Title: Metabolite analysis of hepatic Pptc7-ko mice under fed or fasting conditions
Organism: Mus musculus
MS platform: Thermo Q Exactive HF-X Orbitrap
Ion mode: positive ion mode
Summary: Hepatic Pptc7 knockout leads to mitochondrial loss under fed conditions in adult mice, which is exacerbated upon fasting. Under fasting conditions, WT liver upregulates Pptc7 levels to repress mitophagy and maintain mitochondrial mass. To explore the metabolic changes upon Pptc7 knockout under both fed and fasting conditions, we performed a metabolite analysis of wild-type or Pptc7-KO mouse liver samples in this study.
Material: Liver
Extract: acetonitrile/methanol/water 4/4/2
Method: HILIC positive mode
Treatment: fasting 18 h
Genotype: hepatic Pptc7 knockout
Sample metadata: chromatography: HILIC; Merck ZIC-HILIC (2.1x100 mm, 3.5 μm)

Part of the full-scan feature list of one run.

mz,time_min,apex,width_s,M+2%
515.313,8.13,7.2e5,2,-
616.290,8.13,6.3e5,3,-
211.012,8.13,6.0e5,4,-
991.672,8.13,5.1e5,2,-
621.304,8.13,4.2e5,3,-
701.410,8.13,3.8e5,11,-
459.248,8.13,3.5e5,3,-
437.192,8.13,3.5e5,20,-
350.186,8.13,3.1e5,2,-
453.167,8.13,3.0e5,16,-
516.306,8.14,1.4e6,3,-
202.969,8.14,9.1e5,63,-
408.272,8.14,6.6e5,3,-
363.162,8.14,5.7e5,3,-
97.077,8.14,3.7e5,33,-
497.057,8.14,3.2e5,3,-
540.305,8.14,2.8e5,2,-
482.325,8.15,6.5e5,4,-
583.325,8.15,4.9e5,3,-
398.242,8.15,3.9e5,22,-
135.121,8.15,3.8e5,10,-
228.022,8.15,3.6e5,10,-
98.097,8.15,3.0e5,6,-
130.098,8.16,7.7e5,4,-
125.108,8.16,6.8e5,15,-
111.092,8.17,9.6e5,14,-
120.966,8.17,5.6e5,46,-
468.309,8.18,5.6e5,3,-
210.050,8.20,3.2e6,6,-
482.361,8.20,1.0e6,3,-
103.055,8.20,5.5e5,7,-
207.113,8.20,4.0e5,9,-
144.081,8.20,3.9e5,7,-
286.036,8.20,3.4e5,7,-
382.258,8.20,3.4e5,5,-
226.024,8.20,3.3e5,6,-
292.053,8.20,3.2e5,6,-
118.065,8.20,2.9e5,8,-
274.201,8.21,4.0e5,4,-
165.102,8.22,8.0e5,5,-
358.259,8.23,3.1e6,3,-
188.139,8.23,7.3e5,5,-
192.160,8.23,6.5e5,4,-
222.152,8.23,2.8e5,5,-
360.274,8.24,3.2e6,3,-
380.241,8.24,2.9e5,3,-
74.097,8.25,1.8e6,12,-
100.113,8.26,3.9e5,8,-
570.283,8.26,3.4e5,6,-
156.954,8.28,5.3e5,4,-
209.092,8.28,2.9e5,7,-
526.314,8.29,3.9e5,5,-
170.129,8.30,5.9e5,19,-
117.103,8.31,3.8e5,5,-
172.119,8.31,3.2e5,3,-
107.967,8.33,1.1e6,65,-
101.071,8.33,9.9e5,12,-
156.113,8.33,9.9e5,17,-
112.087,8.33,8.1e5,7,-
166.090,8.33,5.3e5,8,-
157.134,8.33,4.3e5,12,-
240.109,8.33,3.5e5,7,-
262.091,8.33,2.9e5,6,-
282.168,8.33,1.1e6,4,-
85.077,8.33,4.3e5,10,-
551.004,8.35,9.8e5,4,-
332.243,8.36,2.7e6,3,-
115.087,8.36,1.5e6,5,-
146.118,8.36,3.8e5,12,-
305.161,8.36,2.8e5,4,-
258.069,8.37,9.8e5,8,-
772.726,8.37,9.6e5,3,-
718.090,8.37,4.6e5,3,-
173.129,8.38,3.0e6,5,-
293.078,8.38,1.8e6,7,-
217.092,8.38,1.5e6,7,-
685.436,8.38,1.5e6,18,12
277.101,8.38,1.2e6,6,10
192.040,8.38,1.0e6,7,-
255.119,8.38,8.4e5,5,11
329.142,8.38,7.1e5,4,-
364.152,8.38,6.6e5,5,-
271.096,8.38,6.5e5,5,-
405.128,8.38,6.4e5,5,-
340.072,8.38,6.0e5,8,-
342.170,8.38,5.5e5,3,-
133.099,8.38,5.0e5,6,-
794.548,8.38,4.4e5,4,-
236.074,8.38,4.4e5,6,-
389.150,8.38,3.9e5,5,-
318.077,8.38,3.9e5,8,-
411.145,8.38,3.1e5,5,-
316.212,8.39,1.9e6,4,-
74.072,8.39,1.9e6,4,-
750.522,8.39,1.7e6,4,16
192.159,8.39,8.0e5,3,-
502.280,8.39,5.4e5,6,-
828.551,8.40,2.1e6,6,29
804.551,8.40,2.1e6,6,-
778.535,8.40,5.5e5,4,-
832.583,8.40,5.1e5,6,-
623.349,8.40,3.5e5,7,-
856.582,8.40,3.3e5,3,-
145.097,8.40,3.1e5,5,-
820.524,8.40,3.0e5,6,-
177.102,8.41,2.7e6,3,-
116.107,8.41,1.9e6,5,-
529.980,8.41,1.6e6,4,-
112.087,8.42,8.2e5,7,-
190.097,8.42,8.0e5,3,-
173.071,8.42,7.3e5,3,-
235.108,8.42,2.8e5,3,-
174.149,8.43,6.0e5,4,-
748.543,8.43,4.9e5,5,-
199.157,8.43,3.7e5,4,-
397.306,8.43,3.5e5,4,-
138.091,8.43,2.9e5,6,-
162.149,8.44,1.6e6,4,-
597.334,8.44,3.7e5,7,-
659.405,8.46,5.9e5,6,-
148.025,8.48,1.3e6,11,8
169.986,8.48,5.0e5,8,-
191.040,8.48,3.2e5,5,-
952.401,8.49,4.3e5,4,-
723.514,8.50,9.9e5,12,-
434.313,8.50,5.2e5,19,-
199.101,8.50,4.9e5,4,-
179.035,8.50,4.5e5,6,-
192.102,8.50,4.5e5,5,-
926.385,8.50,3.6e5,3,-
249.061,8.53,5.2e5,6,-
159.092,8.54,1.0e6,5,-
158.084,8.54,3.9e5,5,-
304.212,8.55,2.1e6,3,-
284.099,8.55,1.3e6,5,-
152.057,8.55,1.2e6,5,-
216.121,8.55,1.0e6,4,-
194.139,8.55,9.7e5,4,-
265.177,8.55,9.1e5,8,-
306.081,8.55,6.5e5,5,-
259.239,8.55,5.3e5,3,-
253.239,8.55,4.6e5,10,-
268.152,8.55,3.2e5,5,-
168.150,8.56,2.1e6,4,-
160.144,8.56,9.7e5,4,-
98.097,8.56,8.6e5,4,-
80.050,8.56,2.8e5,22,-
302.196,8.57,2.4e6,4,-
126.066,8.57,3.0e5,2,-
108.081,8.57,2.9e5,5,-
139.098,8.58,1.6e6,3,-
120.102,8.58,1.5e6,3,-
293.078,8.58,1.3e6,4,-
234.196,8.58,1.2e6,3,-
100.087,8.58,7.5e5,36,-
277.101,8.58,7.1e5,4,-
192.040,8.58,6.3e5,5,-
113.108,8.58,4.4e5,5,-
255.119,8.58,4.4e5,4,-
69.071,8.58,4.1e5,5,-
114.103,8.58,4.0e5,3,-
177.069,8.58,4.0e5,6,-
271.096,8.58,3.6e5,4,-
236.074,8.58,3.0e5,4,-
102.092,8.59,1.5e6,5,-
334.055,8.59,7.9e5,5,-
220.181,8.59,5.5e5,12,-
318.077,8.59,3.7e5,5,-
416.058,8.59,3.3e5,5,-
140.118,8.59,2.9e5,7,-
200.997,8.64,7.7e5,39,-
169.986,8.65,8.9e5,4,-
79.990,8.65,7.2e5,67,-
140.068,8.65,3.0e5,4,-
828.551,8.66,1.2e6,4,-
796.525,8.66,9.0e5,4,28
623.349,8.66,7.9e5,5,-
148.993,8.66,7.6e5,65,-
124.087,8.66,7.3e5,10,-
862.554,8.66,5.4e5,3,-
191.040,8.66,5.0e5,2,-
281.952,8.66,4.7e5,31,-
185.960,8.66,4.6e5,2,-
139.915,8.66,3.6e5,2,-
865.529,8.66,3.5e5,2,-
211.012,8.66,3.5e5,4,-
778.536,8.66,3.4e5,4,-
844.525,8.66,3.4e5,4,-
820.524,8.66,3.4e5,4,-
169.097,8.66,3.3e5,4,-
123.941,8.66,2.9e5,57,-
199.999,8.67,2.7e6,40,-
158.118,8.67,1.7e6,7,-
659.405,8.67,9.7e5,4,-
284.972,8.67,8.8e5,38,-
351.001,8.67,7.5e5,38,-
271.973,8.67,5.4e5,33,-
208.075,8.67,4.5e5,56,-
175.157,8.67,4.4e5,6,-
189.970,8.67,4.2e5,47,-
